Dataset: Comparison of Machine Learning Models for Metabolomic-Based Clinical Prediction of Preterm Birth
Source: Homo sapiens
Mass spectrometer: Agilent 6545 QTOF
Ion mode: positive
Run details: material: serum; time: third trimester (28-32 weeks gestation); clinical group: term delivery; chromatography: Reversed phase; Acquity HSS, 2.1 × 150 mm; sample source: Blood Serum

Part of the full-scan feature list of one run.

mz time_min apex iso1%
914.607 10.09 1.2e3 -
276.633 10.10 1.8e3 29
762.977 10.10 1.4e3 91
595.255 10.10 1.0e3 -
457.808 10.10 1.0e3 -
454.828 10.10 8.2e2 -
297.146 10.10 3.9e3 37
522.795 10.10 9.4e2 -
913.604 10.11 2.4e3 -
526.302 10.11 1.2e3 -
808.473 10.11 8.9e2 72
540.320 10.12 2.4e3 50
962.591 10.12 1.3e3 54
790.994 10.12 1.9e3 81
275.633 10.12 9.6e2 -
746.469 10.12 7.9e2 -
292.654 10.13 3.8e3 26
574.378 10.13 1.1e3 -
214.216 10.14 2.0e3 -
301.640 10.14 9.0e2 40
445.312 10.14 2.7e3 -
488.982 10.14 1.6e3 -
721.978 10.14 1.2e3 81
580.916 10.14 1.0e3 -
636.322 10.14 8.0e2 -
98.984 10.15 2.4e3 -
724.458 10.15 1.0e3 79
583.349 10.15 9.4e2 34
389.228 10.15 9.1e2 -
267.171 10.16 5.6e3 14
583.394 10.16 4.3e3 11
140.068 10.16 3.7e3 -
864.623 10.16 1.5e3 -
490.634 10.16 1.3e3 90
580.414 10.17 1.5e3 -
489.317 10.17 1.1e3 -
574.880 10.17 8.0e2 -
487.328 10.17 7.7e2 -
432.815 10.18 7.9e2 -
637.436 10.19 7.8e2 -
630.477 10.19 3.6e3 33
869.579 10.19 3.1e3 43
441.328 10.19 1.6e3 44
702.944 10.19 1.4e3 -
476.293 10.19 1.3e3 -
700.467 10.20 1.5e3 -
435.293 10.20 1.5e3 48
475.959 10.21 1.6e3 -
371.217 10.21 1.3e3 -
377.192 10.21 1.1e3 -
525.265 10.22 1.0e3 30
544.336 10.22 4.3e3 26
365.192 10.22 3.9e3 19
636.435 10.22 3.1e3 -
280.654 10.22 2.6e3 27
699.965 10.22 1.8e3 31
349.161 10.22 9.6e2 -
567.031 10.23 8.3e2 -
552.868 10.23 7.6e2 58
564.360 10.23 2.0e3 -
702.443 10.23 1.8e3 36
474.307 10.23 1.7e3 64
366.298 10.23 1.3e3 31
321.241 10.24 3.3e3 18
319.223 10.25 2.4e3 -
558.401 10.25 1.9e3 62
461.283 10.25 1.5e3 -
677.952 10.26 2.8e3 -
554.007 10.26 9.0e2 -
681.433 10.26 8.4e2 -
570.353 10.26 8.3e2 45
552.362 10.27 2.0e3 -
91.007 10.28 1.2e3 -
678.955 10.28 9.2e2 -
69.994 10.28 5.2e3 -
387.213 10.28 7.4e2 -
243.135 10.29 3.1e3 15
675.475 10.29 7.4e2 45
287.197 10.29 5.4e3 17
680.431 10.29 2.8e3 67
413.279 10.29 1.1e3 64
419.315 10.29 7.9e2 -
678.454 10.30 2.1e3 -
461.617 10.30 1.2e3 -
539.667 10.30 8.9e2 -
820.597 10.30 2.4e3 41
204.138 10.30 2.2e3 15
539.869 10.30 2.0e3 -
293.207 10.30 1.2e3 -
611.302 10.30 1.1e3 -
101.950 10.30 9.4e2 -
825.553 10.31 5.2e3 34
125.986 10.31 2.6e3 -
459.966 10.31 7.7e2 -
349.197 10.31 4.6e3 20
552.690 10.31 8.9e2 -
530.854 10.32 8.5e2 -
536.388 10.33 2.2e3 54
539.333 10.33 1.2e3 -
259.630 10.33 1.2e3 -
502.288 10.33 1.1e3 32
459.631 10.33 1.0e3 -
665.440 10.33 9.8e2 42
422.796 10.33 8.9e2 -
480.307 10.34 4.1e3 22
527.875 10.34 8.6e2 -
540.369 10.34 7.7e2 -
658.417 10.35 4.1e3 -
586.450 10.35 2.9e3 25
530.352 10.35 1.5e3 -
538.015 10.35 1.1e3 -
524.657 10.35 1.1e3 -
84.960 10.35 1.5e3 -
425.275 10.35 1.3e3 -
616.461 10.35 8.5e2 41
655.939 10.36 3.9e3 68
621.415 10.36 1.4e3 37
178.088 10.36 7.8e2 -
235.168 10.36 4.0e3 15
656.942 10.36 1.1e3 -
592.409 10.37 2.2e3 20
537.680 10.37 1.4e3 -
653.461 10.37 9.5e2 77
521.351 10.37 7.4e2 -
658.919 10.38 2.9e3 41
331.187 10.38 2.1e3 24
577.391 10.38 1.9e3 34
194.593 10.38 1.3e3 31
446.608 10.38 1.0e3 59
309.205 10.38 4.5e3 18
523.005 10.38 1.7e3 -
572.435 10.38 1.5e3 30
514.877 10.38 1.2e3 -
333.166 10.38 7.8e2 -
631.448 10.39 1.1e3 -
249.184 10.39 1.1e3 -
534.367 10.39 8.8e2 -
367.244 10.39 8.0e2 -
528.408 10.40 2.3e3 27
505.861 10.40 8.3e2 65
285.153 10.41 3.9e3 33
569.301 10.41 2.4e3 25
575.315 10.41 2.0e3 26
577.403 10.41 1.3e3 -
285.203 10.41 8.0e2 -
587.270 10.41 7.8e2 -
550.315 10.41 7.5e2 -
513.341 10.41 4.5e3 25
576.408 10.41 4.4e3 -
294.139 10.41 1.1e3 40
776.571 10.42 3.3e3 31
289.640 10.42 3.1e3 32
290.639 10.42 1.3e3 -
612.322 10.42 1.2e3 38
606.306 10.42 9.5e2 41
489.338 10.42 5.3e3 23
104.106 10.42 2.1e3 -
288.640 10.42 1.2e3 31
140.067 10.43 3.0e3 -
484.383 10.43 2.9e3 28
517.355 10.44 5.4e3 -
636.906 10.44 3.5e3 -
508.335 10.44 2.5e3 39
514.375 10.44 2.3e3 -
399.780 10.44 1.7e3 -
480.342 10.44 9.0e2 -
291.192 10.44 8.3e2 -
751.501 10.44 7.8e2 53
633.926 10.44 5.1e3 63
440.357 10.44 2.9e3 25
308.278 10.44 2.0e3 -
520.334 10.44 1.9e3 -
291.252 10.44 1.6e3 24
247.226 10.44 1.6e3 -
482.359 10.44 1.6e3 27
524.991 10.44 9.0e2 -
631.950 10.44 7.9e2 -
402.258 10.45 5.2e3 43
298.346 10.45 1.2e3 -
623.299 10.45 9.8e2 -
636.404 10.45 5.3e3 -
451.228 10.45 2.0e3 23
263.197 10.45 9.0e2 -
396.330 10.46 2.5e3 23
533.148 10.46 8.4e2 -
331.223 10.46 2.8e3 25
352.304 10.46 2.6e3 19
634.929 10.46 1.2e3 -
335.278 10.47 1.7e3 -
400.281 10.47 9.4e2 -
508.664 10.47 1.3e3 -
510.315 10.47 1.1e3 49
753.477 10.48 8.3e2 66
403.260 10.48 8.2e2 -
637.407 10.49 1.3e3 -
609.937 10.49 1.0e3 46
277.179 10.49 7.9e2 -
504.350 10.50 2.2e3 30
498.321 10.50 1.9e3 -
509.981 10.50 1.4e3 -
